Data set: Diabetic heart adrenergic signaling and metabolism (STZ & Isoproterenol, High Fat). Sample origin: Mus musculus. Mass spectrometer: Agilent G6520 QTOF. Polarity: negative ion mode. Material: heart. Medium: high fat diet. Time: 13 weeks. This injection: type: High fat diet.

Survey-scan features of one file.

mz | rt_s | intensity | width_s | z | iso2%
463.260 | 942 | 8.3e2 | 13 | - | -
487.274 | 943 | 2.4e3 | 261 | - | -
513.286 | 943 | 1.1e3 | 37 | - | -
244.056 | 943 | 8.4e2 | 16 | - | -
96.968 | 944 | 3.0e3 | 19 | - | -
288.061 | 944 | 1.1e3 | 43 | - | -
254.067 | 944 | 9.6e2 | 13 | - | -
182.055 | 945 | 3.1e3 | 12 | - | -
488.267 | 945 | 1.1e3 | 39 | - | -
228.094 | 945 | 1.1e3 | 16 | - | -
120.035 | 945 | 8.4e2 | 25 | - | -
182.054 | 946 | 3.2e3 | 21 | - | -
242.075 | 946 | 2.3e3 | 19 | - | -
122.978 | 946 | 2.2e3 | 22 | - | -
78.958 | 946 | 1.5e3 | 22 | - | -
329.063 | 946 | 1.1e3 | 13 | - | -
501.257 | 946 | 9.7e2 | 65 | - | -
167.033 | 946 | 8.9e2 | 23 | - | -
419.945 | 946 | 8.4e2 | 24 | - | -
366.007 | 947 | 1.6e3 | 24 | - | -
444.231 | 947 | 1.0e3 | 83 | - | -
254.070 | 948 | 9.1e2 | 15 | - | -
95.960 | 948 | 8.2e2 | 17 | - | -
160.003 | 949 | 9.2e2 | 15 | - | -
244.052 | 949 | 8.5e2 | 18 | - | -
403.976 | 949 | 8.4e2 | 24 | - | -
236.858 | 950 | 1.5e3 | 32 | - | -
116.955 | 950 | 1.3e3 | 30 | - | -
983.980 | 951 | 2.0e3 | 362 | - | -
132.932 | 951 | 1.2e3 | 7 | - | -
489.268 | 952 | 1.6e3 | 199 | - | -
112.049 | 952 | 1.2e3 | 112 | - | -
249.029 | 952 | 1.1e3 | 51 | - | -
517.267 | 952 | 8.1e2 | 58 | - | -
503.265 | 953 | 1.1e3 | 44 | - | -
274.048 | 954 | 1.1e3 | 10 | - | -
329.067 | 955 | 9.9e2 | 8 | - | -
488.263 | 958 | 9.6e2 | 11 | - | -
366.011 | 958 | 9.5e2 | 12 | - | -
472.245 | 961 | 9.0e2 | 11 | - | -
